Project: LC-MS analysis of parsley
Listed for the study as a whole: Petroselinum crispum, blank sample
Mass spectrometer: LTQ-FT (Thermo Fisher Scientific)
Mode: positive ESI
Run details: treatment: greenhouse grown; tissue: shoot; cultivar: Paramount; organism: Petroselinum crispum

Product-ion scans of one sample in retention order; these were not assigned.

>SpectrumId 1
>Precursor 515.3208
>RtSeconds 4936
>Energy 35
> [497.271, 100]
> [483.208, 55]
> [297.327, 41]
> [383.197, 40]
> [205.124, 39]
> [484.689, 38]
> [451.076, 29]
> [426.822, 26]
> [487.567, 25]
> [350.849, 24]

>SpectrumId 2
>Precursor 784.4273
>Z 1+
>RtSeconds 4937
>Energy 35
> [623.381, 100]
> [622.559, 35]
> [605.395, 18]
> [604.586, 6]
> [767.389, 3]

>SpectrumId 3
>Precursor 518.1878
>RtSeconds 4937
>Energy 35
> [499.392, 100]
> [500.331, 81]
> [473.747, 53]
> [459.275, 52]
> [276.324, 50]
> [221.066, 40]
> [443.308, 39]
> [191.025, 39]
> [501.535, 36]
> [374.889, 32]

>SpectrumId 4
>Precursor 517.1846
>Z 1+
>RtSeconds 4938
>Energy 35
> [500.002, 100]
> [324.216, 68]
> [431.064, 49]
> [323.084, 48]
> [481.996, 31]
> [500.856, 27]
> [209.122, 23]
> [487.373, 20]
> [446.386, 19]
> [456.378, 17]

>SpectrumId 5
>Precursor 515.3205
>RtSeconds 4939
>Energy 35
> [497.295, 100]
> [483.134, 91]
> [205.078, 60]
> [297.091, 44]
> [161.035, 26]
> [498.528, 26]
> [291.333, 25]
> [401.254, 23]
> [381.213, 17]
> [427.138, 15]

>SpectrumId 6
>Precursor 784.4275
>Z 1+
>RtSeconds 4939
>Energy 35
> [623.335, 100]
> [622.327, 22]
> [605.382, 14]
> [604.562, 4]

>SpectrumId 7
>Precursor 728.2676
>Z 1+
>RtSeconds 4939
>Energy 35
> [710.591, 100]
> [598.382, 66]
> [671.708, 61]
> [595.737, 53]
> [639.305, 46]
> [712.916, 41]
> [531.523, 39]
> [682.748, 37]
> [433.324, 35]
> [666.224, 31]

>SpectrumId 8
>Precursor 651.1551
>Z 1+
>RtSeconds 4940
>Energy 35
> [271.028, 100]
> [519.176, 64]
> [433.083, 6]
> [565.082, 5]
> [475.134, 3]
> [403.152, 2]

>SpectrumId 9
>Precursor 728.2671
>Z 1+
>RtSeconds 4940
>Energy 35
> [563.263, 100]
> [710.423, 78]
> [337.225, 64]
> [399.369, 58]
> [531.441, 53]
> [397.381, 46]
> [675.126, 43]
> [479.480, 43]
> [593.175, 39]
> [516.916, 39]

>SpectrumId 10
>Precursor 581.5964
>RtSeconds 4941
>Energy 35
> [563.308, 100]
> [545.434, 29]
> [521.572, 22]
> [449.001, 20]
> [534.934, 19]
> [393.362, 18]
> [523.455, 16]
> [564.600, 16]
> [572.469, 14]
> [522.753, 13]

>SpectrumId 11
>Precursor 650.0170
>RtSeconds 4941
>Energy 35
> [271.111, 100]
> [631.412, 94]
> [475.222, 39]
> [592.977, 22]
> [272.098, 18]
> [632.391, 17]
> [386.252, 12]
> [385.249, 11]
> [301.069, 11]
> [390.915, 10]

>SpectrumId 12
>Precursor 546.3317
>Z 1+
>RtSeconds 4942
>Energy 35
> [487.229, 100]
> [528.335, 8]
> [353.142, 7]
> [529.151, 5]
> [511.105, 3]

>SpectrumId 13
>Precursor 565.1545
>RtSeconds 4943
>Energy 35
> [271.028, 100]
> [433.084, 41]
> [487.476, 8]
> [547.389, 3]
> [546.364, 3]
> [403.108, 2]
> [488.573, 2]

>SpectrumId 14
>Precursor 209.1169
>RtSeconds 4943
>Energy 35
> [194.040, 100]
> [168.013, 60]
> [180.995, 26]
> [177.049, 11]
> [179.022, 4]
> [191.153, 3]
> [178.059, 3]
> [120.966, 3]
> [149.134, 3]
> [151.131, 2]

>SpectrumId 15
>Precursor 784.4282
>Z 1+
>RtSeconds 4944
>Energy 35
> [622.354, 100]
> [604.388, 15]

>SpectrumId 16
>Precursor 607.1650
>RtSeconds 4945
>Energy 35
> [271.051, 100]
> [475.203, 59]
> [403.220, 2]

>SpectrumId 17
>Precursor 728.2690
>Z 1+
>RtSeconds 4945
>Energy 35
> [531.275, 100]
> [711.309, 83]
> [581.198, 57]
> [532.399, 53]
> [640.782, 41]
> [669.304, 41]
> [483.398, 36]
> [541.352, 35]
> [527.475, 33]
> [471.324, 33]

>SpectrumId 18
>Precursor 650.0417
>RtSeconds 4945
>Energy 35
> [271.158, 100]
> [631.288, 71]
> [474.991, 33]
> [613.370, 25]
> [593.214, 21]
> [272.162, 20]
> [516.805, 15]
> [363.209, 14]
> [289.342, 13]
> [632.224, 12]

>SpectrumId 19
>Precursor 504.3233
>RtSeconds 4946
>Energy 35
> [487.250, 100]
> [486.511, 63]
> [445.235, 18]
> [301.149, 18]
> [402.230, 14]
> [272.068, 14]
> [461.215, 10]
> [463.477, 10]
> [477.044, 9]
> [206.811, 9]

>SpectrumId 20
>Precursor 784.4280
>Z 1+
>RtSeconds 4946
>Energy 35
> [622.341, 100]
> [604.303, 17]

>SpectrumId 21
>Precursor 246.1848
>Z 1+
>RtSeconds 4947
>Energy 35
> [121.937, 100]
> [104.902, 69]
> [147.935, 19]
> [125.010, 3]
> [190.059, 3]
> [97.004, 2]

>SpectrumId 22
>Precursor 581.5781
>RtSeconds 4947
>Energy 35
> [563.346, 100]
> [287.061, 23]
> [449.027, 22]
> [521.515, 17]
> [564.244, 16]
> [463.913, 15]
> [477.065, 14]
> [388.098, 14]
> [535.569, 13]
> [351.214, 12]

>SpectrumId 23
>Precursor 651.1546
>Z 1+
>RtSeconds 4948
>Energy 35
> [272.018, 100]
> [271.080, 95]
> [520.046, 89]
> [519.010, 21]
> [566.005, 10]
> [633.479, 6]
> [634.510, 6]
> [434.314, 5]
> [476.226, 4]
> [475.303, 3]

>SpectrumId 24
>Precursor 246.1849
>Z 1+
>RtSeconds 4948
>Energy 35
> [121.989, 100]
> [104.970, 69]
> [148.056, 19]
> [190.102, 3]
> [125.041, 2]
> [96.999, 2]
> [142.144, 2]

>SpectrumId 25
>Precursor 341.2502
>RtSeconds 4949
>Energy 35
> [323.271, 100]
> [247.208, 5]
> [120.910, 4]
> [135.011, 4]
> [305.266, 4]
> [149.023, 3]
> [161.072, 2]
> [109.022, 2]

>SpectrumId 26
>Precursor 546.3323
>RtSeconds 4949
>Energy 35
> [487.072, 100]
> [529.049, 10]
> [527.832, 6]
> [510.704, 4]

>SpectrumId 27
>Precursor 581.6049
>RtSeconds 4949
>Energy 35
> [563.192, 100]
> [287.102, 57]
> [564.100, 47]
> [437.235, 36]
> [551.420, 31]
> [451.300, 29]
> [537.371, 25]
> [239.143, 24]
> [493.536, 23]
> [454.283, 19]

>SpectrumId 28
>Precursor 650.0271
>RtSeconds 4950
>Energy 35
> [271.140, 100]
> [631.695, 63]
> [631.044, 34]
> [272.094, 30]
> [613.723, 24]
> [632.684, 22]
> [475.088, 18]
> [606.623, 18]
> [593.239, 15]
> [237.159, 13]

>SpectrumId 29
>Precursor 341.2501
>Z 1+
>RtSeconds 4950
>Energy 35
> [323.211, 100]
> [247.230, 5]
> [134.994, 4]
> [121.020, 3]
> [149.073, 3]
> [217.089, 2]

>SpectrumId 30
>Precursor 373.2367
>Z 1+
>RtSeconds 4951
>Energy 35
> [355.364, 100]
> [283.329, 12]
> [313.264, 11]
> [113.019, 10]
> [296.182, 6]
> [330.237, 6]
> [271.168, 5]
> [295.251, 5]
> [255.152, 4]
> [120.882, 4]

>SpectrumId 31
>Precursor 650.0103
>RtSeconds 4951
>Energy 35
> [271.188, 100]
> [631.348, 91]
> [475.186, 30]
> [632.300, 23]
> [516.880, 19]
> [272.090, 16]
> [591.467, 11]
> [593.419, 11]
> [575.047, 10]
> [594.384, 10]

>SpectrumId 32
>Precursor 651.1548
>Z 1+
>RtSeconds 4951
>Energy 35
> [272.128, 100]
> [271.065, 92]
> [520.186, 89]
> [519.154, 31]
> [566.198, 11]
> [433.882, 9]
> [634.387, 6]
> [633.431, 6]
> [565.143, 4]
> [502.297, 3]

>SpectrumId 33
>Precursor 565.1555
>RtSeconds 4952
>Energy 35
> [271.048, 100]
> [433.128, 52]
> [487.386, 5]
> [403.036, 4]
> [547.497, 3]
> [546.091, 2]

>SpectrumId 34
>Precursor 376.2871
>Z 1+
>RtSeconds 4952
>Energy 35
> [320.115, 100]
> [318.950, 47]
> [226.244, 46]
> [358.245, 36]
> [359.353, 9]
> [340.955, 8]
> [317.336, 8]
> [302.085, 7]
> [329.947, 6]
> [308.049, 5]

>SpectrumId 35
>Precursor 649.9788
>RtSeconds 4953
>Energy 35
> [271.093, 100]
> [631.384, 51]
> [475.038, 38]
> [632.418, 38]
> [593.332, 25]
> [613.414, 22]
> [272.067, 19]
> [517.307, 15]
> [223.095, 14]
> [461.401, 12]

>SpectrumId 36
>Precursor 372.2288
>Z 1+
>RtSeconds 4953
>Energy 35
> [354.320, 100]
> [355.392, 81]
> [330.348, 9]
> [313.358, 6]
> [295.141, 6]
> [356.284, 5]
> [331.334, 5]
> [327.260, 4]
> [345.349, 4]
> [299.081, 4]

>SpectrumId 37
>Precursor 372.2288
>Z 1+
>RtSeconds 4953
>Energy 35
> [354.335, 100]
> [283.326, 6]
> [295.245, 4]
> [110.963, 3]
> [355.299, 3]
> [289.258, 3]
> [336.359, 3]
> [203.058, 2]
> [356.274, 2]
> [113.062, 2]

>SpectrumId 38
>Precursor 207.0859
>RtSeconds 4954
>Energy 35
> [177.058, 100]
> [189.020, 56]
> [151.019, 30]
> [148.985, 19]
> [179.133, 16]
> [133.092, 15]
> [128.936, 13]
> [145.051, 12]
> [146.862, 11]
> [176.057, 10]

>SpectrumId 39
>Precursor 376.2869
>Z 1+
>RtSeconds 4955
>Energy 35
> [320.217, 100]
> [319.193, 53]
> [264.064, 18]
> [226.232, 16]
> [263.269, 14]
> [367.313, 6]
> [338.956, 5]
> [344.922, 4]
> [339.999, 4]
> [359.200, 3]

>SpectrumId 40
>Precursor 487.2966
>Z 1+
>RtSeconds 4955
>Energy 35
> [432.188, 100]
> [375.460, 26]
> [376.236, 26]
> [430.979, 21]
> [470.362, 13]
> [326.063, 6]
> [452.470, 5]
> [471.201, 5]
> [422.318, 4]
> [444.420, 4]

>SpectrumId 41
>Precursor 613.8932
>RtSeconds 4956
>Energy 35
> [595.295, 100]
> [567.294, 40]
> [596.223, 36]
> [399.162, 35]
> [553.305, 29]
> [581.318, 28]
> [523.463, 23]
> [447.250, 23]
> [539.358, 17]
> [507.318, 17]

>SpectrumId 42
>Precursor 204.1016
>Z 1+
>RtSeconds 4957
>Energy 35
> [189.020, 100]
> [188.203, 11]
> [144.008, 4]
> [147.059, 4]
> [163.058, 4]
> [176.003, 4]
> [174.085, 3]
> [107.027, 3]
> [148.061, 3]
> [135.070, 2]

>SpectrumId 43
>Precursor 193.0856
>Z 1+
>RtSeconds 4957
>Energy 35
> [163.083, 100]
> [164.983, 62]
> [135.051, 20]
> [150.944, 8]
> [160.952, 6]
> [139.022, 5]
> [106.984, 5]
> [104.959, 4]
> [152.099, 4]
> [175.062, 3]

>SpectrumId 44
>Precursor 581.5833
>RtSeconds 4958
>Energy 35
> [563.292, 100]
> [521.317, 40]
> [287.231, 28]
> [564.434, 23]
> [361.223, 20]
> [493.310, 16]
> [477.061, 15]
> [245.040, 15]
> [449.156, 14]
> [565.827, 14]

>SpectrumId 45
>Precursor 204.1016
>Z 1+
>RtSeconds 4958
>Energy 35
> [189.002, 100]
> [188.107, 11]
> [204.101, 8]
> [147.010, 6]
> [163.015, 5]
> [174.047, 4]
> [144.051, 3]
> [176.126, 3]
> [168.092, 2]
> [106.927, 2]

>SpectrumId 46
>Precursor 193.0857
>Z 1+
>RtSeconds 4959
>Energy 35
> [162.998, 100]
> [164.925, 60]
> [135.005, 21]
> [150.982, 7]
> [105.042, 5]
> [160.971, 5]
> [139.018, 5]
> [152.094, 4]
> [106.999, 4]
> [175.009, 4]

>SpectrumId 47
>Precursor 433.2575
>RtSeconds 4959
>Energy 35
> [271.079, 100]
> [251.099, 64]
> [415.311, 18]
> [215.157, 14]
> [269.116, 14]
> [233.180, 14]
> [147.119, 11]
> [401.360, 7]
> [405.256, 4]
> [373.327, 4]

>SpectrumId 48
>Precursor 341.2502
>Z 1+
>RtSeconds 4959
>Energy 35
> [325.176, 100]
> [307.239, 7]
> [247.225, 2]

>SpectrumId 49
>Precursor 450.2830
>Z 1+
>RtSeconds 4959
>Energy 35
> [432.245, 100]
> [404.211, 19]
> [358.280, 18]
> [204.993, 14]
> [433.119, 13]
> [313.213, 11]
> [417.322, 10]
> [408.157, 10]
> [244.858, 10]
> [362.855, 10]

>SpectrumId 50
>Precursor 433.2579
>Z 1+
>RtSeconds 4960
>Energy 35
> [271.126, 100]
> [251.176, 86]
> [215.190, 29]
> [233.074, 22]
> [414.671, 19]
> [415.341, 19]
> [269.058, 15]
> [147.015, 7]
> [402.224, 5]
> [401.121, 5]

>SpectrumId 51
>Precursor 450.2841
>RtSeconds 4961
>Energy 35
> [431.954, 100]
> [415.021, 27]
> [433.222, 24]
> [387.171, 21]
> [441.170, 20]
> [161.862, 16]
> [377.745, 14]
> [408.292, 14]
> [218.232, 13]
> [362.114, 13]

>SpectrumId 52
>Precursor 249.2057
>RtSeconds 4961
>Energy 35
> [172.938, 100]
> [231.179, 42]
> [114.853, 27]
> [207.014, 20]
> [217.039, 13]
> [189.214, 13]
> [94.992, 11]
> [193.130, 11]
> [123.070, 10]
> [174.928, 10]

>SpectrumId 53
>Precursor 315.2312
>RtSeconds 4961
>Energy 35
> [283.265, 100]
> [297.023, 93]
> [175.148, 73]
> [232.957, 45]
> [300.079, 35]
> [255.164, 30]
> [265.290, 25]
> [301.007, 17]
> [298.016, 11]
> [298.996, 11]

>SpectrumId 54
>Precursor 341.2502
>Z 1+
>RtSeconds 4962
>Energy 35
> [325.261, 100]
> [307.262, 8]
> [247.247, 3]
> [108.982, 2]

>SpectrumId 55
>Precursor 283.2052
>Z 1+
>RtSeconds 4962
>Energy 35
> [265.247, 100]
> [255.184, 37]
> [173.150, 21]
> [209.094, 21]
> [225.225, 20]
> [237.080, 19]
> [213.164, 15]
> [223.180, 12]
> [149.123, 11]
> [247.223, 10]

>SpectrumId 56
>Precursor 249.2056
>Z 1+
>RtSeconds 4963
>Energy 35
> [173.037, 100]
> [231.181, 61]
> [114.882, 27]
> [116.937, 18]
> [175.071, 15]
> [207.201, 15]
> [203.179, 13]
> [190.896, 12]
> [189.128, 11]
> [193.092, 9]

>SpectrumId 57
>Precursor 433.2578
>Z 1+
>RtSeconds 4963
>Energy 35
> [402.237, 100]
> [252.177, 75]
> [271.837, 51]
> [251.260, 44]
> [416.461, 32]
> [233.219, 25]
> [234.292, 24]
> [216.226, 24]
> [415.791, 18]
> [269.328, 13]

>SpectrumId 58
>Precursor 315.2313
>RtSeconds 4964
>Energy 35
> [283.187, 100]
> [297.292, 78]
> [174.988, 65]
> [233.041, 35]
> [255.296, 31]
> [265.207, 24]
> [269.237, 20]
> [299.974, 16]
> [301.203, 12]
> [287.326, 10]

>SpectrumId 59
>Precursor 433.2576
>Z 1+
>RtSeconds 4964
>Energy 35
> [252.210, 100]
> [416.220, 65]
> [251.213, 60]
> [402.238, 53]
> [272.113, 40]
> [234.290, 38]
> [270.077, 30]
> [269.151, 25]
> [233.228, 21]
> [271.050, 21]

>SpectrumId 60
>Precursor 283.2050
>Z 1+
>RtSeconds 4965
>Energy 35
> [265.173, 100]
> [255.228, 31]
> [223.115, 27]
> [225.219, 19]
> [173.073, 18]
> [237.106, 16]
> [209.151, 16]
> [213.110, 15]
> [149.099, 15]
> [195.194, 11]

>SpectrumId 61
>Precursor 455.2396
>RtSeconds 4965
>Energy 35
> [291.228, 100]
> [437.148, 3]

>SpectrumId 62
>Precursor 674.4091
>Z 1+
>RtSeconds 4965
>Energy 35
> [477.447, 100]
> [656.225, 47]
> [245.111, 22]
> [495.240, 19]
> [656.864, 18]
> [615.442, 16]
> [639.315, 16]
> [494.553, 14]
> [627.827, 12]
> [221.197, 11]

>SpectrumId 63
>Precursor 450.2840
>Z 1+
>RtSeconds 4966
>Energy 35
> [433.273, 100]
> [393.258, 28]
> [306.973, 14]
> [389.314, 14]
> [237.285, 14]
> [391.323, 14]
> [377.194, 10]
> [441.822, 10]
> [305.140, 10]
> [420.491, 10]

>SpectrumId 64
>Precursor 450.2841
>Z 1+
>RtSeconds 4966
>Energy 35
> [433.122, 100]
> [393.458, 46]
> [324.117, 32]
> [251.225, 31]
> [293.132, 27]
> [394.464, 24]
> [363.274, 20]
> [377.211, 19]
> [442.235, 19]
> [333.173, 17]

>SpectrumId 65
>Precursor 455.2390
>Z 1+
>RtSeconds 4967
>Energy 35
> [291.233, 100]
> [437.264, 3]

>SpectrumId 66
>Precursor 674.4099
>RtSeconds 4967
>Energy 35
> [477.411, 100]
> [656.300, 50]
> [494.539, 25]
> [495.271, 18]
> [657.184, 16]
> [307.194, 15]
> [616.688, 10]
> [533.575, 10]
> [245.170, 8]
> [630.031, 8]

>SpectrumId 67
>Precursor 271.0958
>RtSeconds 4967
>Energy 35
> [203.026, 100]
> [152.935, 6]
> [253.216, 4]
> [229.036, 3]

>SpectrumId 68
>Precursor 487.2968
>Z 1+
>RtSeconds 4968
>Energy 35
> [431.205, 100]
> [375.259, 45]
> [323.120, 41]
> [469.294, 9]
> [305.231, 2]

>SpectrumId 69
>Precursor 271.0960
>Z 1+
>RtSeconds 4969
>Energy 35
> [203.018, 100]
> [152.962, 4]

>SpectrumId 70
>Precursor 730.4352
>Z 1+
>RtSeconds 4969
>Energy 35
> [515.420, 100]
> [533.350, 76]
> [694.171, 44]
> [677.082, 36]
> [712.598, 30]
> [497.369, 19]
> [695.190, 17]
> [711.866, 13]
> [674.241, 13]
> [594.374, 11]

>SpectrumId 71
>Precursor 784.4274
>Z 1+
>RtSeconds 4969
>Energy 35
> [623.390, 100]
> [622.552, 30]
> [605.471, 14]
> [604.716, 6]
> [767.446, 3]

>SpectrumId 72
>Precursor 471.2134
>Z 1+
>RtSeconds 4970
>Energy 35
> [307.309, 100]
> [430.192, 46]
> [453.245, 27]
> [411.361, 18]
> [217.973, 16]
> [242.942, 14]
> [384.012, 14]
> [372.912, 12]
> [383.336, 12]
> [452.169, 10]

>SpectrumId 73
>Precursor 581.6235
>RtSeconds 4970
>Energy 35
> [563.311, 100]
> [433.325, 80]
> [287.126, 78]
> [521.432, 75]
> [451.314, 56]
> [459.058, 55]
> [381.241, 55]
> [449.373, 55]
> [545.347, 46]
> [461.275, 46]

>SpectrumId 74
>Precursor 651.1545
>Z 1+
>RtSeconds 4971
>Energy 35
> [271.044, 100]
> [519.228, 63]
> [565.101, 6]
> [433.080, 5]
> [475.261, 3]
> [491.356, 3]

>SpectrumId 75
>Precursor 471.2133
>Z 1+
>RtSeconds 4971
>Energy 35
> [307.178, 100]
> [217.914, 10]
> [452.676, 9]
> [397.159, 9]
> [443.391, 8]
> [325.356, 7]
> [435.284, 7]
> [439.462, 6]
> [411.270, 6]
> [428.028, 6]

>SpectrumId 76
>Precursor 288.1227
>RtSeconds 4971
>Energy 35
> [204.031, 100]
> [203.015, 49]
> [270.017, 29]
> [271.199, 20]
> [144.056, 20]
> [161.113, 8]
> [255.116, 4]
> [201.910, 4]
> [177.017, 3]
> [162.008, 3]

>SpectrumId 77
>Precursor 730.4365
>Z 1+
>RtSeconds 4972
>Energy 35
> [515.380, 100]
> [712.112, 75]
> [533.491, 23]
> [694.079, 21]
> [497.513, 17]
> [659.327, 13]
> [677.240, 13]
> [669.582, 11]
> [557.491, 10]
> [694.849, 9]

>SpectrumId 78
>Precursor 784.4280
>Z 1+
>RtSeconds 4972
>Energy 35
> [623.424, 100]
> [622.458, 30]
> [605.462, 19]
> [604.383, 3]

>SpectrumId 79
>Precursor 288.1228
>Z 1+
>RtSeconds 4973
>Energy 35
> [203.971, 100]
> [202.999, 62]
> [271.130, 17]
> [144.093, 13]
> [201.987, 9]
> [161.004, 9]
> [269.262, 8]
> [200.966, 7]
> [255.164, 6]
> [256.198, 5]

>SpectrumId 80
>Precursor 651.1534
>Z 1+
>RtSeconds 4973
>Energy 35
> [271.060, 100]
> [519.119, 60]
> [433.157, 6]
> [565.060, 5]
> [491.380, 4]
> [475.101, 2]
> [403.095, 2]

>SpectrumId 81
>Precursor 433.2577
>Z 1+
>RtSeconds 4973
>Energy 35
> [417.264, 100]
> [252.089, 44]
> [215.167, 27]
> [377.306, 20]
> [271.140, 20]
> [234.165, 19]
> [367.901, 16]
> [251.020, 16]
> [403.237, 16]
> [418.209, 15]

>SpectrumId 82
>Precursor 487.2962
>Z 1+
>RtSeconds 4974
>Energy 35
> [323.154, 100]
> [431.143, 71]
> [375.276, 30]
> [305.346, 7]
> [469.371, 2]
> [427.282, 2]

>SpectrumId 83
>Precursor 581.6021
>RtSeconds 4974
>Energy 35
> [563.334, 100]
> [521.188, 42]
> [535.123, 30]
> [545.120, 27]
> [520.322, 26]
> [349.298, 24]
> [409.121, 24]
> [287.178, 23]
> [537.540, 22]
> [267.159, 21]

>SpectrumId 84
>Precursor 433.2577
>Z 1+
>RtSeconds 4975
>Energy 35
> [417.320, 100]
> [252.191, 39]
> [271.153, 32]
> [375.114, 22]
> [250.944, 22]
> [270.283, 22]
> [253.204, 21]
> [403.194, 20]
> [215.227, 20]
> [416.253, 17]

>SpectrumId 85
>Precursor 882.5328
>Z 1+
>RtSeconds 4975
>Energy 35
> [864.133, 100]
> [822.360, 78]
> [491.248, 74]
> [613.125, 62]
> [540.121, 53]
> [794.395, 52]
> [372.435, 50]
> [525.763, 36]
> [465.302, 36]
> [575.979, 33]

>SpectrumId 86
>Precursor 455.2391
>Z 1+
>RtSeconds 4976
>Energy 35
> [292.163, 100]
> [291.176, 89]
> [438.327, 4]
> [439.136, 3]
> [253.141, 2]
> [410.262, 2]

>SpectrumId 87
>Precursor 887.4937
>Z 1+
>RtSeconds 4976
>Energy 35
> [455.173, 100]
> [291.193, 68]
> [619.248, 13]
> [690.537, 13]
> [800.936, 13]
> [869.247, 10]
> [713.717, 9]
> [825.469, 7]
> [437.208, 7]
> [677.297, 7]

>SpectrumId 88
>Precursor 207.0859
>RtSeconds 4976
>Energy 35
> [189.115, 100]
> [150.991, 79]
> [133.077, 36]
> [177.088, 29]
> [128.985, 29]
> [145.024, 27]
> [176.086, 26]
> [146.857, 23]
> [88.974, 16]
> [179.037, 12]

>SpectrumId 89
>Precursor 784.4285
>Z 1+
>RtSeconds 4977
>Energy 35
> [622.335, 100]
> [604.330, 14]

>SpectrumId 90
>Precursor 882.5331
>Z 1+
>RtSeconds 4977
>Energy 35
> [575.443, 100]
> [536.320, 71]
> [694.231, 63]
> [655.619, 61]
> [533.084, 54]
> [548.399, 45]
> [389.411, 44]
> [620.719, 44]
> [864.527, 42]
> [716.551, 34]

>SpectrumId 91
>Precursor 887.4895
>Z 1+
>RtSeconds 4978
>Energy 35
> [455.171, 100]
> [273.300, 31]
> [291.110, 25]
> [587.260, 15]
> [725.277, 11]
> [851.615, 10]
> [857.428, 9]
> [801.230, 9]
> [797.748, 9]
> [457.824, 8]

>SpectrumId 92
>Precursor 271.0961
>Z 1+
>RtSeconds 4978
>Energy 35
> [204.122, 100]
> [202.978, 41]
> [254.032, 7]
> [152.905, 4]
> [230.109, 3]
> [153.983, 3]
> [223.983, 2]

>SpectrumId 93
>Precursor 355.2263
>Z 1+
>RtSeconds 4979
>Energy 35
> [337.233, 100]
> [149.036, 81]
> [257.212, 58]
> [191.137, 15]
> [267.136, 9]
> [295.208, 8]
> [229.099, 7]
> [205.017, 6]
> [327.325, 6]
> [299.198, 6]

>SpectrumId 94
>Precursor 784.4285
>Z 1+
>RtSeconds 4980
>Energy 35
> [622.350, 100]
> [604.347, 14]

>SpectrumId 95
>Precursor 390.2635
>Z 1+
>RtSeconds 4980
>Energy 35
> [372.270, 100]
> [283.298, 81]
> [344.372, 78]
> [341.058, 54]
> [296.946, 37]
> [274.119, 29]
> [356.384, 28]
> [354.029, 25]
> [252.125, 23]
> [290.274, 21]

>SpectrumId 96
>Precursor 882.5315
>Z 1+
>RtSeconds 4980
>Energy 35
> [865.437, 100]
> [721.287, 90]
> [423.097, 87]
> [591.700, 85]
> [808.335, 79]
> [821.706, 74]
> [323.225, 62]
> [779.558, 55]
> [579.318, 54]
> [535.226, 54]

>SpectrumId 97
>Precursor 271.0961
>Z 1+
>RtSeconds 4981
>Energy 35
> [203.976, 100]
> [203.005, 42]
> [254.015, 8]
> [230.065, 4]
> [154.047, 4]
> [225.938, 4]
> [152.997, 3]
> [223.989, 3]

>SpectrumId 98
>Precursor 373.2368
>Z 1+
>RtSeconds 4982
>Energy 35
> [356.261, 100]
> [338.233, 29]
> [174.211, 21]
> [120.878, 19]
> [355.282, 19]
> [216.983, 19]
> [357.346, 14]
> [186.868, 14]
> [349.039, 13]
> [266.235, 12]

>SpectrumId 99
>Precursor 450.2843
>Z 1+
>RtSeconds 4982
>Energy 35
> [434.444, 100]
> [435.145, 73]
> [251.112, 32]
> [433.205, 32]
> [370.381, 28]
> [165.052, 17]
> [146.819, 16]
> [347.246, 15]
> [406.101, 15]
> [369.037, 13]

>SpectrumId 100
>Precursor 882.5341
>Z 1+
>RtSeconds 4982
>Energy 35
> [860.978, 100]
> [823.540, 93]
> [653.443, 93]
> [695.229, 87]
> [747.109, 83]
> [838.540, 82]
> [403.387, 69]
> [771.517, 68]
> [508.791, 65]
> [507.356, 54]

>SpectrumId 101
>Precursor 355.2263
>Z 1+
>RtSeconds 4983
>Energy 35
> [338.267, 100]
> [258.239, 47]
> [149.010, 44]
> [149.940, 32]
> [257.159, 23]
> [256.201, 13]
> [192.158, 10]
> [300.374, 7]
> [191.173, 6]
> [230.283, 6]

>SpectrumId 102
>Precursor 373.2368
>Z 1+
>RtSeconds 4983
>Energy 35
> [355.253, 100]
> [337.273, 30]
> [357.000, 14]
> [175.072, 13]
> [283.321, 13]
> [327.319, 12]
> [340.875, 11]
> [273.052, 10]
> [199.063, 10]
> [191.054, 9]

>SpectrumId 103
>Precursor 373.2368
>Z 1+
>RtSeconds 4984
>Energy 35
> [356.360, 100]
> [298.899, 28]
> [355.667, 21]
> [274.033, 17]
> [165.210, 17]
> [256.152, 16]
> [219.837, 14]
> [316.372, 12]
> [303.292, 12]
> [196.221, 11]

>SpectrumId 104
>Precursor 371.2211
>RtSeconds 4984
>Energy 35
> [353.242, 100]
> [355.162, 58]
> [339.409, 32]
> [352.352, 30]
> [313.173, 18]
> [327.228, 16]
> [255.095, 16]
> [325.247, 15]
> [250.156, 14]
> [265.085, 14]

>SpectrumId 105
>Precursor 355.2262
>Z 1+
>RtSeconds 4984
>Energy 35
> [338.293, 100]
> [258.198, 76]
> [149.017, 56]
> [150.019, 46]
> [257.220, 32]
> [192.152, 17]
> [300.163, 15]
> [191.115, 9]
> [206.105, 6]
> [272.337, 5]

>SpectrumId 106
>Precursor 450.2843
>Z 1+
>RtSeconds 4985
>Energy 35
> [434.272, 100]
> [435.148, 55]
> [251.223, 41]
> [233.278, 16]
> [269.120, 16]
> [165.070, 16]
> [352.313, 14]
> [429.516, 11]
> [392.293, 11]
> [416.026, 10]

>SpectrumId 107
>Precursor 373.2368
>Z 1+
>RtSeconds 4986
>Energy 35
> [355.126, 100]
> [235.065, 26]
> [337.370, 18]
> [255.227, 16]
> [273.126, 12]
> [232.829, 9]
> [149.070, 9]
> [120.983, 9]
> [341.139, 8]
> [357.351, 8]

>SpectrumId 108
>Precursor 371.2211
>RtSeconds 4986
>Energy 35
> [355.131, 100]
> [353.085, 85]
> [326.661, 43]
> [335.325, 22]
> [148.926, 16]
> [343.189, 16]
> [238.808, 15]
> [261.192, 15]
> [272.284, 14]
> [222.918, 13]

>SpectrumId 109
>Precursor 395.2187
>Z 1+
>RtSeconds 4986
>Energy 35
> [245.168, 100]
> [377.293, 32]
> [311.032, 22]
> [376.364, 13]
> [379.237, 9]
> [190.162, 9]
> [380.251, 7]
> [243.122, 7]
> [307.173, 5]
> [257.104, 5]

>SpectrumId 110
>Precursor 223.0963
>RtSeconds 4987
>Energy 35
> [195.078, 100]
> [193.028, 97]
> [165.017, 25]
> [182.104, 21]
> [208.125, 20]
> [191.128, 8]
> [162.997, 4]
> [135.027, 3]
> [161.104, 2]
> [205.084, 2]

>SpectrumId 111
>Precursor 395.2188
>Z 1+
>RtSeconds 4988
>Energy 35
> [245.228, 100]
> [377.224, 52]
> [244.297, 14]
> [311.266, 14]
> [367.138, 12]
> [379.949, 11]
> [312.295, 11]
> [359.310, 10]
> [335.327, 10]
> [341.163, 9]

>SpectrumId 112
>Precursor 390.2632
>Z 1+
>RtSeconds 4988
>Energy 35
> [149.016, 100]
> [373.249, 79]
> [303.083, 38]
> [316.178, 27]
> [278.918, 21]
> [167.041, 18]
> [323.082, 17]
> [376.371, 14]
> [374.222, 12]
> [382.655, 11]

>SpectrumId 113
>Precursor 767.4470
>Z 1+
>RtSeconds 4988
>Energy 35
> [749.362, 100]
> [427.363, 40]
> [395.012, 34]
> [335.232, 32]
> [651.912, 31]
> [707.474, 24]
> [437.258, 23]
> [719.737, 23]
> [581.147, 22]
> [690.637, 22]

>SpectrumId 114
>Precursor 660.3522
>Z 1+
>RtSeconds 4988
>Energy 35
> [642.074, 100]
> [624.664, 19]
> [461.212, 19]
> [606.950, 13]
> [572.018, 11]
> [474.205, 10]
> [468.302, 10]
> [487.060, 9]
> [412.002, 9]
> [447.205, 9]

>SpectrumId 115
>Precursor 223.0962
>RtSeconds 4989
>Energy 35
> [193.042, 100]
> [195.033, 91]
> [182.104, 23]
> [165.020, 22]
> [208.127, 18]
> [191.060, 7]
> [163.127, 5]
> [135.074, 3]
> [205.009, 2]
> [133.018, 2]

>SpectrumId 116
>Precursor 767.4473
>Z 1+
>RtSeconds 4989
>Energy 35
> [749.098, 100]
> [677.231, 84]
> [707.560, 50]
> [409.228, 49]
> [469.438, 45]
> [749.823, 45]
> [239.949, 43]
> [353.356, 40]
> [628.574, 38]
> [549.184, 38]

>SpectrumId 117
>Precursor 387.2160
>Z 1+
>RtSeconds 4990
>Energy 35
> [369.301, 100]
> [135.018, 58]
> [327.142, 57]
> [340.658, 53]
> [364.248, 48]
> [223.155, 46]
> [372.067, 42]
> [301.333, 31]
> [306.043, 26]
> [330.996, 22]

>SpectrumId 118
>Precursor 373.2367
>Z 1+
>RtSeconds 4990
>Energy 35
> [319.174, 100]
> [357.229, 86]
> [339.405, 13]
> [263.025, 8]
> [273.319, 7]
> [291.132, 6]
> [190.955, 5]
> [160.954, 5]
> [149.099, 5]
> [179.180, 4]
